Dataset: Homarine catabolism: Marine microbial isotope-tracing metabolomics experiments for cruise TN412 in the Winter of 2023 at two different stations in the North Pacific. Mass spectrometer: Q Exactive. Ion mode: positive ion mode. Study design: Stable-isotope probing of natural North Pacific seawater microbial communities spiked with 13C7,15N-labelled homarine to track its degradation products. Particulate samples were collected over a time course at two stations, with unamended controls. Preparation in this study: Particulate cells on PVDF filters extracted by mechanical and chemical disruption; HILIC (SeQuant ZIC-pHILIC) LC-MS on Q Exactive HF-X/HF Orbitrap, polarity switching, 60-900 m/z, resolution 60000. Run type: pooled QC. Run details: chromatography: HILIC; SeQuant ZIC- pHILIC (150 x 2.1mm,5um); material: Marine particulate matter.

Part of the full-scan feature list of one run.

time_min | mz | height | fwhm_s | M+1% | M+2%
5.89 | 141.113 | 3.2e4 | 24 | - | -
5.90 | 192.944 | 4.7e4 | 15 | - | -
5.92 | 277.922 | 4.0e4 | 13 | - | -
5.93 | 107.967 | 1.7e5 | 19 | - | -
5.93 | 93.041 | 7.0e4 | 94 | - | -
5.93 | 335.029 | 3.7e4 | 21 | - | -
5.93 | 340.268 | 3.3e4 | 17 | - | -
5.95 | 319.055 | 1.2e5 | 19 | - | -
5.95 | 404.032 | 6.3e4 | 19 | - | -
5.95 | 123.067 | 4.0e4 | 6 | - | -
5.95 | 293.896 | 3.7e4 | 12 | - | -
5.95 | 97.065 | 3.0e4 | 16 | - | -
5.96 | 137.082 | 1.2e5 | 4 | - | -
5.96 | 179.093 | 6.7e4 | 4 | - | -
5.96 | 154.097 | 6.0e4 | 4 | - | -
5.96 | 167.093 | 4.6e4 | 7 | - | -
5.96 | 156.102 | 3.7e4 | 33 | - | -
5.96 | 112.420 | 3.6e4 | 5 | - | -
5.96 | 138.103 | 3.2e4 | 6 | - | -
5.96 | 244.264 | 3.1e4 | 19 | - | -
5.98 | 164.136 | 3.4e4 | 11 | - | -
5.98 | 108.081 | 3.0e4 | 22 | - | -
5.99 | 141.051 | 3.9e4 | 24 | - | -
5.99 | 171.138 | 3.9e4 | 64 | - | -
5.99 | 304.248 | 3.6e4 | 37 | - | -
5.99 | 112.200 | 3.1e4 | 35 | - | -
5.99 | 279.019 | 3.0e4 | 13 | - | -
6.01 | 241.155 | 1.6e5 | 283 | - | -
6.01 | 234.185 | 5.3e4 | 71 | - | -
6.01 | 199.111 | 4.8e4 | 14 | - | -
6.02 | 155.057 | 3.2e4 | 10 | - | -
6.04 | 113.110 | 2.2e5 | 90 | - | -
6.04 | 288.944 | 6.4e4 | 38 | - | -
6.04 | 174.113 | 3.8e4 | 27 | - | -
6.05 | 88.076 | 3.3e5 | 14 | - | -
6.05 | 196.083 | 1.6e5 | 20 | - | -
6.05 | 251.985 | 7.9e4 | 106 | - | -
6.05 | 64.017 | 3.2e4 | 24 | - | -
6.05 | 150.027 | 3.1e4 | 21 | - | -
6.05 | 401.248 | 2.9e4 | 9 | - | -
6.07 | 220.133 | 8.3e4 | 163 | - | -
6.07 | 112.051 | 4.5e4 | 17 | - | -
6.07 | 176.035 | 3.9e4 | 13 | - | -
6.08 | 156.049 | 3.4e4 | 17 | - | -
6.10 | 112.025 | 3.2e4 | 55 | - | -
6.12 | 192.009 | 3.5e4 | 11 | - | -
6.12 | 122.097 | 3.4e4 | 40 | - | -
6.12 | 139.123 | 3.3e4 | 6 | - | -
6.12 | 506.040 | 3.3e4 | 9 | - | -
6.12 | 89.060 | 3.3e4 | 40 | - | -
6.13 | 284.295 | 1.0e5 | 184 | - | -
6.13 | 310.310 | 3.9e4 | 99 | - | -
6.13 | 199.181 | 3.4e4 | 30 | - | -
6.16 | 137.082 | 1.3e5 | 6 | - | -
6.16 | 152.082 | 7.7e4 | 5 | - | -
6.16 | 149.082 | 7.0e4 | 5 | - | -
6.16 | 123.067 | 6.7e4 | 6 | - | -
6.16 | 84.064 | 4.1e4 | 34 | - | -
6.16 | 100.051 | 3.7e4 | 6 | - | -
6.16 | 158.154 | 3.6e4 | 44 | - | -
6.16 | 67.042 | 3.2e4 | 15 | - | -
6.16 | 405.199 | 3.1e4 | 7 | - | -
6.16 | 166.072 | 3.1e4 | 14 | - | -
6.18 | 112.051 | 4.4e4 | 4 | - | -
6.18 | 125.090 | 3.4e4 | 17 | - | -
6.19 | 96.089 | 3.4e5 | 6 | - | -
6.19 | 80.050 | 1.2e5 | 134 | - | -
6.19 | 116.107 | 1.2e5 | 47 | - | -
6.19 | 316.188 | 4.6e4 | 9 | - | -
6.19 | 474.201 | 4.5e4 | 22 | - | -
6.19 | 96.056 | 4.4e4 | 26 | - | -
6.19 | 106.066 | 4.4e4 | 19 | - | -
6.19 | 154.086 | 3.5e4 | 13 | - | -
6.21 | 313.143 | 4.4e4 | 52 | - | -
6.21 | 154.097 | 3.5e4 | 9 | - | -
6.21 | 139.098 | 3.4e4 | 5 | - | -
6.21 | 132.102 | 3.1e4 | 45 | - | -
6.22 | 277.095 | 4.3e4 | 13 | - | -
6.24 | 100.076 | 1.6e5 | 25 | - | -
6.24 | 177.055 | 4.9e4 | 91 | - | -
6.24 | 72.045 | 3.5e4 | 14 | - | -
6.24 | 125.074 | 3.2e4 | 21 | - | -
6.25 | 292.014 | 1.5e5 | 329 | - | -
6.25 | 196.108 | 4.6e4 | 23 | - | -
6.25 | 142.069 | 3.9e4 | 22 | - | -
6.27 | 93.070 | 1.7e5 | 151 | - | -
6.27 | 313.176 | 1.2e5 | 90 | - | -
6.27 | 384.358 | 4.7e4 | 15 | - | -
6.27 | 100.086 | 3.2e4 | 15 | - | -
6.28 | 199.169 | 5.4e4 | 14 | - | -
6.30 | 223.977 | 2.3e5 | 485 | - | -
6.30 | 94.066 | 1.4e5 | 33 | - | -
6.30 | 100.079 | 9.7e4 | 20 | - | -
6.30 | 336.326 | 8.4e4 | 45 | - | -
6.30 | 160.097 | 5.2e4 | 50 | - | -
6.30 | 196.004 | 4.3e4 | 5 | - | -
6.30 | 135.102 | 4.2e4 | 69 | - | -
6.30 | 112.200 | 3.6e4 | 30 | - | -
6.30 | 140.055 | 3.2e4 | 14 | - | -
6.31 | 141.059 | 8.3e4 | 23 | - | -
